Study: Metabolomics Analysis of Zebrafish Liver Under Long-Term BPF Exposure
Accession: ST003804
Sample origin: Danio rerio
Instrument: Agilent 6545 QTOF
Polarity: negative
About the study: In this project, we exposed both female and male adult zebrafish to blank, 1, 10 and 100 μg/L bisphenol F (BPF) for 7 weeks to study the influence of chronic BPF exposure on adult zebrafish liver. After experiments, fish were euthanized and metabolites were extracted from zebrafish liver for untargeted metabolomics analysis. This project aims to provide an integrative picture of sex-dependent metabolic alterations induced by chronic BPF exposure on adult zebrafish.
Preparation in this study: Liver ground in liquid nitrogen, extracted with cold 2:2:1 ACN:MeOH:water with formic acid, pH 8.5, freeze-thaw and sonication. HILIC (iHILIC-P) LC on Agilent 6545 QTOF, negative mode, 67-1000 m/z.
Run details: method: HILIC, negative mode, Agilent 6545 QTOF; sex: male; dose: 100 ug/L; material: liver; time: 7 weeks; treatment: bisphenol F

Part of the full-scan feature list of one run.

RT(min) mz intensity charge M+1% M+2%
5.94 271.0 7.7e2 - - -
5.94 101.1 3.4e2 - - -
5.95 300.0 1.3e3 - - -
5.98 749.1 5.8e2 - - -
5.98 874.1 5.8e2 - - -
5.98 624.1 5.8e2 - - -
6.00 124.0 2.4e5 1 2 3
6.00 999.1 4.2e2 - - -
6.00 82.0 3.5e2 - - -
6.02 499.1 1.0e3 - - -
6.03 249.0 1.6e4 1 5 8
6.03 80.0 6.2e3 - - -
6.05 88.0 5.7e3 - - -
6.05 130.1 2.9e3 - - -
6.05 168.0 4.7e2 - - -
6.10 81.0 3.5e2 - - -
6.12 195.0 1.1e3 - - -
6.12 560.9 3.6e2 - - -
6.17 318.1 3.5e3 1 11 -
6.18 171.0 2.6e3 - - -
6.18 381.1 5.5e2 - - -
6.18 256.1 4.5e2 - - -
6.22 279.1 1.2e3 - - -
6.22 271.0 6.0e2 - - -
6.25 298.0 2.4e3 1 13 -
6.25 101.1 3.3e2 - - -
6.27 195.1 2.5e3 - - -
6.28 232.9 4.1e2 - - -
6.30 808.1 9.9e2 - - -
6.30 116.9 9.1e2 - - -
6.30 83.0 6.6e2 - - -
6.30 328.0 4.0e2 - - -
6.32 173.0 2.8e3 1 11 14
6.32 194.9 1.1e3 - - -
6.32 403.6 8.0e2 - - -
6.32 154.9 6.1e2 - - -
6.33 293.2 4.8e2 - - -
6.37 154.1 6.2e3 1 7 -
6.37 319.0 1.6e3 - - -
6.37 337.1 3.8e2 - - -
6.38 300.1 7.3e2 - - -
6.40 145.1 3.7e4 - - -
6.40 129.0 7.2e2 - - -
6.42 291.1 2.1e3 - - -
6.42 313.1 1.4e3 - - -
6.42 127.1 1.2e3 - - -
6.42 167.0 5.5e2 - - -
6.43 205.0 5.5e2 - - -
6.45 128.0 3.7e2 - - -
6.47 131.0 5.6e3 1 6 -
6.47 87.0 7.9e2 - - -
6.47 277.1 6.0e2 - - -
6.47 299.1 3.5e2 - - -
6.48 131.0 7.8e3 1 5 -
6.48 113.0 6.4e2 - - -
6.50 305.0 8.1e2 - - -
6.50 87.0 4.0e2 - - -
6.52 114.0 4.2e2 - - -
6.53 191.0 1.5e3 - - -
6.53 209.0 6.0e2 - - -
6.55 664.1 1.4e3 1 24 -
6.55 115.1 4.2e2 - - -
6.55 97.0 3.5e2 - - -
6.57 111.0 2.4e3 - - -
6.57 266.9 6.3e2 - - -
6.57 175.0 4.5e2 - - -
6.58 346.1 6.5e3 1 10 -
6.58 79.0 1.4e3 - - -
6.58 189.0 7.6e2 - - -
6.60 653.1 7.2e2 - - -
6.60 418.1 6.9e2 - - -
6.63 306.1 4.4e4 1 8 3
6.63 104.0 3.2e2 - - -
6.65 613.2 1.0e3 - - -
6.65 635.1 5.2e2 - - -
6.65 328.1 4.4e2 - - -
6.70 293.1 9.1e2 - - -
6.70 128.0 8.2e2 - - -
6.71 146.0 3.4e4 1 4 -
6.71 102.1 1.4e3 - - -
6.71 188.1 3.7e2 - - -
6.73 809.2 3.8e2 - - -
6.75 662.1 5.1e3 1 23 -
6.76 540.1 1.3e3 - - -
6.80 488.2 1.9e3 1 17 -
6.80 320.0 5.6e2 - - -
6.81 131.1 9.4e2 - - -
6.81 560.9 3.4e2 - - -
6.83 214.1 2.3e3 - - -
6.83 161.0 1.4e3 - - -
6.83 341.1 5.9e2 - - -
6.83 179.1 5.1e2 - - -
6.83 556.2 3.6e2 - - -
6.83 766.1 3.5e2 - - -
6.86 474.1 1.1e3 - - -
6.88 174.0 6.1e3 - - -
6.91 103.0 5.8e2 - - -
6.93 132.0 1.4e4 1 4 -
6.93 88.0 9.2e2 - - -
6.96 244.1 1.3e3 - - -
